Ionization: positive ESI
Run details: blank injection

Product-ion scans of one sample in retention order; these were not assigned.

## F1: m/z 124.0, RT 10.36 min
83.1 24
106.1 10
107.1 11
122.0 9
123.9 9
124.0 193
124.1 999

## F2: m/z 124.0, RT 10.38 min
83.1 11
84.1 11
122.1 10
124.0 172
124.0 11
124.1 999

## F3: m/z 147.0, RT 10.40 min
122.0 62
123.0 34
124.0 999
134.0 322
147.0 352

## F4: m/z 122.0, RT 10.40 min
80.9 30
81.0 20
121.9 26
122.0 999
122.1 23

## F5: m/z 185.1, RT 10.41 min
86.1 50
102.9 80
113.9 48
115.0 408
116.0 151
116.9 143
117.0 80
117.9 42
120.0 42
128.0 42
141.0 64
143.0 48
144.0 368
149.0 97
151.0 48
162.0 155
163.0 46
164.0 88
172.0 56
180.0 133
185.0 58
185.1 999

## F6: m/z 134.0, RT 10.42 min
113.1 54
122.0 40
124.0 999
126.0 31
134.0 107
134.0 33
134.1 33

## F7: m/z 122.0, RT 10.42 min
98.9 26
104.0 34
105.0 37
109.0 19
122.0 999
122.1 22
122.1 21

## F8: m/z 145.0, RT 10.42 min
122.0 999
124.0 55
132.0 378
145.0 323

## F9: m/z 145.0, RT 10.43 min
122.0 999
132.0 254
145.0 265

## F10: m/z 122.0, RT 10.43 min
122.0 999
122.1 25

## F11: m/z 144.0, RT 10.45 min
122.0 999
132.0 356

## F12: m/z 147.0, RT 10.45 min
122.0 55
123.0 48
124.0 999
125.0 33
134.0 367
147.0 379

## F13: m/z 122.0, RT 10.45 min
80.0 22
122.0 999
122.1 31

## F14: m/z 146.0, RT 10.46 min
122.0 999
123.0 31
124.0 399
132.0 289
134.0 149

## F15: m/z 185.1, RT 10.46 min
115.0 213
116.0 161
117.0 77
117.0 100
118.0 49
119.0 63
126.0 37
127.0 77
128.0 35
130.0 73
130.9 54
133.0 68
136.0 40
144.0 272
146.0 61
149.0 35
151.0 56
162.0 382
163.0 45
164.0 73
182.0 61
185.1 999

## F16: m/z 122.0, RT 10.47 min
80.9 8
107.1 9
107.1 11
122.0 999
122.0 11
122.1 49
122.1 23

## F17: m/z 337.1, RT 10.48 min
91.0 57
133.0 77
135.0 70
140.0 67
145.0 77
173.1 59
175.0 59
189.0 90
199.0 62
210.1 62
224.9 67
251.2 49
281.1 80
312.0 52
313.9 54
321.3 77
335.1 67
335.2 98
335.3 54
337.1 999
337.2 95
337.2 237

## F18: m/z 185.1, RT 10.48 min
109.1 35
115.0 207
116.0 188
117.0 45
118.0 52
120.9 39
126.0 41
127.1 64
128.0 33
133.0 91
144.0 225
146.0 45
149.0 221
162.0 265
163.0 37
164.0 132
164.0 122
180.0 37
185.0 54
185.0 62
185.1 87
185.1 999

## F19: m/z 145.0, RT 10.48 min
122.0 999
132.0 338
145.0 250

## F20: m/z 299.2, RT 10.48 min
82.9 56
130.0 69
141.1 54
185.0 45
185.1 41
196.1 52
242.1 41
253.2 153
258.0 41
278.9 35
297.2 56
299.1 52
299.2 999
299.2 69

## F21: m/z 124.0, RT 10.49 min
83.1 12
117.0 5
124.0 224
124.1 999

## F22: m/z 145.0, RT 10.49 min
122.0 999
124.0 32
132.0 321
145.0 314
